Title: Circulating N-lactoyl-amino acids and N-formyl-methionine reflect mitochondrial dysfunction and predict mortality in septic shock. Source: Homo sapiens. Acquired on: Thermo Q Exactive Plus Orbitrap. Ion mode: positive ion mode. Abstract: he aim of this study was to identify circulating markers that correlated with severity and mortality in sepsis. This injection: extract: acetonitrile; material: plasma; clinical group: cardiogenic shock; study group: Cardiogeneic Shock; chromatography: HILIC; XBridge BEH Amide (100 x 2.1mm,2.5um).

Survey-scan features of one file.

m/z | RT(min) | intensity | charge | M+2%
288.087 | 5.29 | 7.1e4 | - | -
172.097 | 5.29 | 6.2e4 | - | -
85.040 | 5.29 | 6.2e4 | - | -
178.119 | 5.29 | 6.1e4 | - | -
135.080 | 5.29 | 5.8e4 | - | -
134.081 | 5.31 | 9.1e5 | 1 | -
233.063 | 5.31 | 9.1e5 | - | -
267.120 | 5.31 | 6.3e5 | - | -
267.109 | 5.31 | 5.0e5 | - | -
346.222 | 5.31 | 4.6e5 | 1 | -
228.098 | 5.31 | 3.5e5 | - | -
170.039 | 5.31 | 2.8e5 | - | -
208.100 | 5.31 | 2.2e5 | - | -
307.026 | 5.31 | 2.0e5 | - | -
227.128 | 5.31 | 1.3e5 | - | -
544.259 | 5.31 | 1.0e5 | - | -
182.092 | 5.31 | 9.8e4 | - | -
226.155 | 5.31 | 9.4e4 | - | -
313.046 | 5.31 | 9.1e4 | - | -
597.272 | 5.31 | 8.7e4 | - | -
252.143 | 5.31 | 7.5e4 | - | -
347.186 | 5.31 | 5.9e4 | - | -
632.312 | 5.33 | 9.0e5 | 1 | -
212.999 | 5.33 | 5.8e5 | - | -
344.206 | 5.33 | 3.5e5 | 1 | -
381.027 | 5.33 | 2.9e5 | - | -
195.038 | 5.33 | 2.1e5 | - | -
289.089 | 5.33 | 2.1e5 | - | -
230.186 | 5.33 | 2.0e5 | - | -
553.246 | 5.33 | 1.3e5 | - | -
349.073 | 5.33 | 8.6e4 | - | -
469.244 | 5.33 | 7.8e4 | - | -
254.026 | 5.33 | 7.2e4 | - | -
170.092 | 5.33 | 5.8e4 | - | -
190.119 | 5.33 | 5.7e4 | - | -
76.076 | 5.33 | 5.5e4 | - | -
117.066 | 5.35 | 6.6e5 | 1 | -
161.092 | 5.35 | 3.4e5 | - | -
131.082 | 5.35 | 2.1e5 | - | -
75.055 | 5.35 | 1.8e5 | - | -
283.094 | 5.35 | 1.1e5 | - | -
218.081 | 5.35 | 9.1e4 | - | -
104.992 | 5.35 | 7.8e4 | - | -
225.047 | 5.37 | 7.7e5 | - | -
588.286 | 5.37 | 7.3e5 | 1 | -
86.060 | 5.37 | 5.5e5 | - | -
244.947 | 5.37 | 4.8e5 | - | -
273.108 | 5.37 | 4.5e5 | - | -
228.973 | 5.37 | 4.3e5 | - | -
245.107 | 5.37 | 4.2e5 | - | -
159.076 | 5.37 | 3.0e5 | - | -
378.139 | 5.37 | 2.3e5 | - | -
375.098 | 5.37 | 2.1e5 | - | -
218.042 | 5.37 | 2.0e5 | - | -
279.048 | 5.37 | 1.7e5 | - | -
167.090 | 5.37 | 1.2e5 | - | -
99.067 | 5.37 | 5.3e4 | - | -
569.220 | 5.39 | 6.7e5 | - | -
96.927 | 5.39 | 6.2e5 | - | -
230.175 | 5.39 | 2.9e5 | - | -
282.903 | 5.39 | 1.9e5 | - | -
176.128 | 5.39 | 6.4e4 | - | -
176.139 | 5.39 | 5.7e4 | - | -
460.238 | 5.41 | 9.4e5 | 1 | -
519.124 | 5.41 | 9.0e5 | - | -
563.150 | 5.41 | 6.2e5 | - | -
181.037 | 5.41 | 4.8e5 | - | -
146.118 | 5.41 | 9.1e4 | - | -
601.105 | 5.43 | 1.1e6 | - | -
179.982 | 5.43 | 8.6e5 | - | -
267.110 | 5.43 | 8.2e5 | 1 | -
158.021 | 5.43 | 4.5e5 | - | -
376.787 | 5.43 | 3.6e5 | - | -
204.042 | 5.43 | 3.0e5 | - | -
242.079 | 5.43 | 3.0e5 | - | -
120.966 | 5.43 | 2.8e5 | - | -
157.046 | 5.43 | 1.9e5 | - | -
476.744 | 5.43 | 1.9e5 | - | -
414.743 | 5.43 | 1.9e5 | - | -
414.762 | 5.43 | 1.7e5 | - | -
232.073 | 5.43 | 1.6e5 | - | -
370.754 | 5.43 | 1.4e5 | - | -
378.786 | 5.43 | 1.3e5 | - | -
191.982 | 5.43 | 1.3e5 | - | -
200.068 | 5.43 | 1.2e5 | - | -
314.844 | 5.43 | 1.1e5 | - | -
167.022 | 5.43 | 8.8e4 | - | -
338.832 | 5.43 | 8.8e4 | - | -
655.056 | 5.45 | 1.1e6 | - | -
136.936 | 5.45 | 1.1e6 | - | -
374.809 | 5.45 | 7.8e5 | - | -
472.785 | 5.45 | 6.6e5 | - | -
414.897 | 5.45 | 6.2e5 | - | -
256.982 | 5.45 | 5.0e5 | - | -
84.911 | 5.45 | 4.5e5 | - | -
428.795 | 5.45 | 4.2e5 | - | -
184.073 | 5.45 | 4.0e5 | - | -
474.783 | 5.45 | 3.7e5 | - | -
204.978 | 5.45 | 3.7e5 | - | -
412.764 | 5.45 | 3.7e5 | - | -
274.910 | 5.45 | 3.6e5 | - | -
668.736 | 5.45 | 3.5e5 | - | -
376.806 | 5.45 | 3.0e5 | - | -
356.855 | 5.45 | 2.7e5 | - | -
532.806 | 5.45 | 2.7e5 | - | -
166.951 | 5.45 | 2.6e5 | - | -
474.764 | 5.45 | 2.5e5 | - | -
277.959 | 5.45 | 2.5e5 | - | -
336.852 | 5.45 | 2.4e5 | - | -
158.040 | 5.45 | 2.3e5 | - | -
526.772 | 5.45 | 2.1e5 | - | -
136.921 | 5.45 | 2.1e5 | - | -
176.865 | 5.45 | 1.9e5 | - | -
279.110 | 5.45 | 1.8e5 | - | -
263.002 | 5.45 | 1.8e5 | - | -
182.058 | 5.45 | 1.8e5 | - | -
632.759 | 5.45 | 1.8e5 | - | -
123.920 | 5.45 | 1.7e5 | - | -
169.960 | 5.45 | 1.7e5 | - | -
430.794 | 5.45 | 1.6e5 | - | -
572.741 | 5.45 | 1.6e5 | - | -
510.741 | 5.45 | 1.4e5 | - | -
476.763 | 5.45 | 1.3e5 | - | -
454.832 | 5.45 | 1.3e5 | - | -
193.998 | 5.45 | 1.2e5 | - | -
180.966 | 5.45 | 1.2e5 | - | -
670.716 | 5.45 | 1.1e5 | - | -
534.785 | 5.45 | 9.0e4 | - | -
176.797 | 5.45 | 8.1e4 | - | -
512.739 | 5.45 | 8.1e4 | - | -
318.878 | 5.47 | 8.7e5 | 1 | 32
416.212 | 5.47 | 8.0e5 | 1 | -
530.827 | 5.47 | 7.2e5 | - | -
437.141 | 5.47 | 7.0e5 | 1 | -
276.850 | 5.47 | 5.1e5 | - | -
475.097 | 5.47 | 4.8e5 | - | -
630.780 | 5.47 | 4.2e5 | - | -
709.007 | 5.47 | 3.8e5 | - | -
336.871 | 5.47 | 3.4e5 | - | -
570.761 | 5.47 | 3.2e5 | - | -
608.718 | 5.47 | 3.2e5 | - | -
214.084 | 5.47 | 3.1e5 | - | -
766.713 | 5.47 | 2.7e5 | - | -
586.812 | 5.47 | 2.3e5 | - | -
610.850 | 5.47 | 2.2e5 | - | -
109.917 | 5.47 | 2.1e5 | - | -
416.855 | 5.47 | 2.1e5 | - | -
632.782 | 5.47 | 2.0e5 | - | -
124.923 | 5.47 | 2.0e5 | - | -
670.738 | 5.47 | 1.9e5 | - | -
261.144 | 5.47 | 1.8e5 | - | -
624.748 | 5.47 | 1.8e5 | - | -
390.858 | 5.47 | 1.7e5 | - | -
610.716 | 5.47 | 1.4e5 | - | -
612.809 | 5.47 | 1.4e5 | - | -
276.868 | 5.47 | 1.3e5 | - | -
236.905 | 5.47 | 1.0e5 | - | -
276.908 | 5.47 | 8.3e4 | - | -
392.968 | 5.47 | 6.7e4 | - | -
334.873 | 5.49 | 1.0e6 | - | -
764.736 | 5.49 | 1.0e6 | 1 | 39
486.837 | 5.49 | 8.2e5 | - | -
628.802 | 5.49 | 8.2e5 | 1 | 52
532.844 | 5.49 | 7.0e5 | - | -
220.901 | 5.49 | 6.9e5 | - | -
434.867 | 5.49 | 6.7e5 | - | -
862.714 | 5.49 | 5.6e5 | 1 | 60
630.824 | 5.49 | 5.5e5 | - | -
584.814 | 5.49 | 5.3e5 | - | -
822.779 | 5.49 | 4.9e5 | - | -
194.905 | 5.49 | 4.9e5 | - | -
176.867 | 5.49 | 4.7e5 | - | -
664.981 | 5.49 | 4.6e5 | - | -
532.825 | 5.49 | 4.2e5 | - | -
960.691 | 5.49 | 4.1e5 | - | -
488.835 | 5.49 | 3.5e5 | - | -
824.777 | 5.49 | 3.2e5 | - | -
388.860 | 5.49 | 3.1e5 | - | -
376.824 | 5.49 | 2.9e5 | - | -
962.683 | 5.49 | 2.8e5 | - | -
804.671 | 5.49 | 2.8e5 | - | -
416.895 | 5.49 | 2.2e5 | - | -
706.694 | 5.49 | 2.2e5 | - | -
138.933 | 5.49 | 2.2e5 | - | -
474.802 | 5.49 | 2.1e5 | - | -
687.725 | 5.49 | 2.0e5 | 1 | -
514.832 | 5.49 | 1.7e5 | - | -
785.700 | 5.49 | 1.5e5 | - | -
236.903 | 5.49 | 1.4e5 | - | -
572.760 | 5.49 | 1.4e5 | - | -
964.662 | 5.49 | 1.3e5 | - | -
768.715 | 5.49 | 1.2e5 | - | -
612.849 | 5.49 | 1.2e5 | - | -
182.888 | 5.49 | 1.2e5 | - | -
764.956 | 5.49 | 1.2e5 | - | -
572.780 | 5.49 | 1.2e5 | - | -
722.725 | 5.49 | 1.1e5 | - | -
83.222 | 5.49 | 1.1e5 | - | -
315.879 | 5.49 | 1.0e5 | - | -
514.872 | 5.49 | 1.0e5 | - | -
